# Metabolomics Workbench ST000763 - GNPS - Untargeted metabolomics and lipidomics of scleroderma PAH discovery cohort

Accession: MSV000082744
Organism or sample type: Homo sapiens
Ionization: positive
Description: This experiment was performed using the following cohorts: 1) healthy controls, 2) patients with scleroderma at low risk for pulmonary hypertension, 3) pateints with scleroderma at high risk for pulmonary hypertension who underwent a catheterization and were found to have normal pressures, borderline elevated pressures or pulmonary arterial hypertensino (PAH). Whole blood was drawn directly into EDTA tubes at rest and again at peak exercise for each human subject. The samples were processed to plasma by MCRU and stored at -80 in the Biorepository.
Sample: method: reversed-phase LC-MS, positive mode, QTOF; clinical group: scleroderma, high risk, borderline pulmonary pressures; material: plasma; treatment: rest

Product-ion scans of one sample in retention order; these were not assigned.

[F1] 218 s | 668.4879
668.489 (100), 651.358 (89), 609.404 (6), 595.294 (11), 569.382 (15), 569.324 (5), 485.420 (3), 353.187 (6), 119.086 (4), 100.112 (7)

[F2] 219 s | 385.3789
385.384 (22), 368.393 (12), 368.213 (17), 367.345 (19), 298.314 (36), 173.078 (13), 100.114 (23), 88.114 (100), 88.077 (72), 59.064 (24)

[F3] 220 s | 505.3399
505.340 (100), 447.380 (26), 447.192 (1), 446.377 (6), 429.379 (3), 429.368 (3), 187.154 (2), 165.089 (3), 115.089 (2), 59.063 (22)

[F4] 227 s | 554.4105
537.377 (92), 519.376 (12), 403.307 (100), 385.296 (89), 371.104 (6), 355.076 (6), 239.236 (10), 147.064 (6), 129.054 (13), 59.063 (6)

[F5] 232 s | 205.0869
187.094 (100), 169.968 (36), 160.956 (46), 145.045 (33), 128.952 (69), 105.073 (9), 103.006 (46), 84.994 (34), 62.930 (7)

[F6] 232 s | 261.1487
201.063 (18), 160.037 (20), 159.999 (11), 159.033 (22), 158.995 (18), 141.004 (29), 140.002 (25), 99.979 (23), 98.975 (100), 88.077 (9)

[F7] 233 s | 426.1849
426.182 (27), 391.356 (4), 354.883 (4), 281.046 (3), 100.113 (100), 83.087 (7), 55.056 (6)

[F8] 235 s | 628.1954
628.194 (70), 445.119 (28), 429.088 (16), 371.101 (100), 355.070 (87), 341.018 (19), 281.050 (18), 267.000 (17), 223.064 (22), 207.034 (9)

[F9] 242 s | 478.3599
478.356 (100), 391.284 (3), 88.113 (66), 88.077 (33)

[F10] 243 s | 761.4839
761.485 (100), 744.457 (11), 688.393 (4), 219.174 (84), 179.107 (4)

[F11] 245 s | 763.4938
763.492 (100), 746.484 (5), 746.455 (4), 703.409 (5), 616.171 (10), 221.181 (6), 220.177 (33), 219.175 (39), 179.109 (2), 164.111 (2)

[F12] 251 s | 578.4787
561.487 (100), 543.476 (30), 525.468 (6), 479.373 (24), 460.313 (4), 449.362 (4), 419.352 (5), 280.234 (5), 279.229 (5), 100.113 (5)

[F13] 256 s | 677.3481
677.350 (78), 619.403 (5), 617.384 (4), 617.181 (100), 616.181 (7), 59.064 (8)

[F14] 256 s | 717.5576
717.556 (100), 700.562 (1), 699.540 (7), 621.400 (2), 618.176 (3), 617.187 (1), 597.424 (2), 463.352 (1), 463.328 (19), 184.073 (29)

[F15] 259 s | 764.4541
764.451 (100), 665.346 (19), 617.171 (4), 545.253 (4), 531.273 (12), 441.186 (4), 411.180 (4), 307.117 (4), 237.160 (4), 133.065 (4)

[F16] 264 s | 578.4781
561.486 (100), 543.480 (25), 525.462 (7), 479.375 (24), 461.361 (5), 419.353 (10), 279.232 (4), 100.113 (4)

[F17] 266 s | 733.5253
733.528 (100), 695.500 (4), 673.417 (3), 673.384 (6), 673.310 (4), 634.379 (4), 416.309 (3), 415.309 (3), 184.072 (5), 100.115 (6)

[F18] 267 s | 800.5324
782.567 (100), 184.073 (21)

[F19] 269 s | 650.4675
650.469 (100), 605.319 (12), 551.397 (2), 430.377 (1), 220.081 (28), 202.071 (7), 184.066 (33), 166.047 (2), 125.024 (1)

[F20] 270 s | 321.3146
321.316 (100), 279.221 (30), 262.153 (7), 238.158 (41), 238.130 (13), 237.098 (6), 222.119 (12), 200.973 (12), 152.120 (13), 84.082 (18)

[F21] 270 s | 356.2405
356.245 (26), 339.346 (100), 322.319 (11), 304.314 (8), 227.128 (9), 162.946 (7), 122.098 (4), 100.112 (9)

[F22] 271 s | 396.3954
396.394 (90), 321.317 (3), 295.194 (5), 214.156 (7), 100.113 (8), 59.063 (100)

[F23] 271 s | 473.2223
473.223 (45), 417.160 (100), 361.097 (14), 305.035 (7), 229.002 (6), 210.992 (5), 165.031 (6), 147.117 (4), 147.021 (14)

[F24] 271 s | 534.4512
534.455 (86), 478.222 (25), 474.272 (30), 439.131 (34), 439.111 (27), 435.351 (75), 433.153 (100), 418.255 (43), 377.094 (32), 100.111 (52)

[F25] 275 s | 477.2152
477.218 (4), 417.161 (100), 361.098 (42), 335.179 (57), 305.034 (17), 279.115 (29), 271.206 (20), 223.053 (19), 215.143 (12), 213.165 (4)

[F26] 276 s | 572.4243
572.423 (100), 473.316 (15), 451.357 (5), 417.252 (6), 417.159 (20), 361.191 (7), 335.178 (5), 305.131 (2), 279.113 (3), 100.113 (10)

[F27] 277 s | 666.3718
666.369 (89), 621.312 (100), 565.248 (9), 509.187 (12)

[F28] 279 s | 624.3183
624.319 (100), 568.257 (14), 567.253 (5), 512.192 (17), 511.190 (11), 510.189 (2), 456.131 (4), 455.128 (4), 224.054 (2), 223.051 (2)

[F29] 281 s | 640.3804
623.315 (100), 622.314 (7), 567.254 (30), 566.251 (9), 511.191 (27), 510.189 (18), 455.129 (7), 454.126 (6), 337.183 (4), 336.181 (5)

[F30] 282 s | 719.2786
719.277 (100), 701.559 (1), 659.263 (3), 603.192 (1), 471.101 (1), 367.096 (1), 325.087 (1), 184.073 (15), 99.093 (1)

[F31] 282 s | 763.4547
722.249 (6), 721.315 (4), 703.298 (57), 643.291 (8), 621.311 (10), 184.074 (3), 143.154 (100), 143.118 (53)

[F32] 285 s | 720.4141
720.414 (100), 718.117 (2), 621.311 (24), 565.250 (1), 509.186 (2), 184.073 (1), 100.113 (20), 83.087 (2), 55.057 (1)

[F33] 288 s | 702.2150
702.212 (100), 667.176 (11), 445.119 (36), 429.087 (33), 371.099 (44), 355.070 (47), 341.017 (21), 281.050 (13), 223.063 (10), 184.073 (13)

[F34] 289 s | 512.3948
512.401 (100), 495.370 (19), 449.362 (16), 435.348 (53), 421.368 (9), 417.336 (12), 407.354 (37), 391.357 (21), 375.328 (23), 327.202 (11)

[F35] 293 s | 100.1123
100.114 (55), 83.088 (72), 55.058 (100), 53.042 (5)

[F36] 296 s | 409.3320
409.338 (93), 392.285 (100), 379.258 (12), 326.183 (15), 280.164 (11), 165.089 (16), 151.077 (22), 150.026 (44), 149.023 (66), 57.073 (12)

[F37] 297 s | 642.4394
642.436 (73), 625.447 (19), 625.405 (100), 625.322 (14), 625.295 (7), 601.448 (12), 505.362 (14), 385.297 (8), 119.087 (4), 105.067 (14)

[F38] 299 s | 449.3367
449.342 (100), 431.386 (4), 366.215 (2), 366.183 (4), 350.340 (39), 350.221 (3), 100.112 (4), 59.063 (58)

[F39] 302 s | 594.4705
594.476 (100), 487.058 (5), 477.384 (7), 443.319 (7), 419.365 (2), 419.347 (2), 415.351 (5), 397.390 (6), 100.114 (28), 83.086 (5)

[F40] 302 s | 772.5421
772.550 (100), 742.536 (1), 741.537 (1), 714.502 (10), 713.490 (7), 697.515 (1), 589.467 (2), 383.262 (2), 184.074 (12), 125.000 (1)

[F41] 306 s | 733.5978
733.594 (16), 675.541 (100), 184.073 (30)

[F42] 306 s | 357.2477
357.252 (100), 348.749 (3), 348.245 (31), 240.041 (7), 236.232 (7), 222.021 (4), 197.128 (3), 162.947 (22), 118.923 (5), 100.113 (6)

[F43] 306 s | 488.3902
488.393 (52), 418.161 (19), 417.165 (7), 355.292 (5), 327.254 (100), 299.227 (7), 127.112 (8), 57.073 (3)

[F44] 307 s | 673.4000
673.395 (78), 638.453 (45), 574.414 (14), 574.387 (99), 548.045 (14), 367.255 (23), 184.075 (100)

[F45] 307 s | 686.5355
686.528 (85), 675.544 (100), 657.009 (5), 656.971 (5), 638.450 (40), 638.421 (6), 514.462 (20), 514.432 (4), 474.462 (9), 184.073 (43)

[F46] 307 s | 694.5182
694.516 (100), 692.295 (1), 677.514 (1), 664.982 (5), 654.408 (2), 579.536 (25), 492.479 (7), 474.468 (8), 448.782 (3), 280.267 (1)

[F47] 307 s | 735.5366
735.534 (59), 705.505 (10), 697.526 (15), 677.548 (100), 676.546 (15), 676.464 (7), 638.459 (9), 617.193 (7), 185.075 (11), 184.073 (22)

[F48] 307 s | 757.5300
757.536 (59), 705.514 (5), 699.528 (7), 697.524 (100), 638.450 (20), 514.466 (5), 514.447 (4)

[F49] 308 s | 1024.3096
1024.301 (100), 713.516 (4), 698.551 (15), 698.519 (34), 697.530 (21), 676.537 (18), 676.510 (4), 675.549 (44), 638.454 (14), 184.072 (17)

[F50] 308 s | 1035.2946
1035.290 (80), 699.516 (4), 698.531 (47), 697.525 (100), 639.448 (7), 638.456 (23), 514.471 (5), 514.454 (4)

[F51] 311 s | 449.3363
449.334 (100), 419.239 (21), 366.212 (5), 350.340 (15), 271.121 (4), 149.134 (2), 100.115 (3), 59.063 (62)

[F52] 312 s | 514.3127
514.317 (100), 415.210 (27), 135.084 (5), 119.088 (16), 100.113 (16)

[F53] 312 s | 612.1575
612.166 (92), 595.142 (48), 457.004 (12), 373.095 (9), 355.069 (71), 297.084 (61), 281.050 (100), 267.005 (12), 223.066 (26), 207.031 (13)

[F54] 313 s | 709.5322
701.569 (16), 650.490 (100), 650.446 (51), 649.491 (30), 526.505 (48), 526.453 (25), 525.528 (18), 496.510 (18), 450.298 (13), 88.110 (14)

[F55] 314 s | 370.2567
370.257 (100), 361.251 (23), 353.346 (3), 262.251 (12), 222.020 (8), 184.068 (2), 173.128 (2), 162.947 (20), 118.920 (3), 100.113 (2)

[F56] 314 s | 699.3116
682.392 (73), 639.449 (20), 639.155 (50), 595.173 (39), 514.482 (27), 184.074 (100)

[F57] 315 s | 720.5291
720.531 (100), 690.995 (6), 680.432 (3), 621.343 (32), 518.492 (7), 500.483 (7), 461.789 (2), 280.264 (1), 184.074 (4), 100.112 (3)

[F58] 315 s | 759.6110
759.608 (18), 701.558 (100), 184.073 (26)

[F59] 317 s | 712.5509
701.557 (100), 664.464 (36), 653.470 (7), 540.472 (23), 529.479 (4), 518.492 (4), 184.074 (42), 59.064 (3)

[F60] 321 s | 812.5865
812.589 (58), 754.537 (100), 184.073 (15)
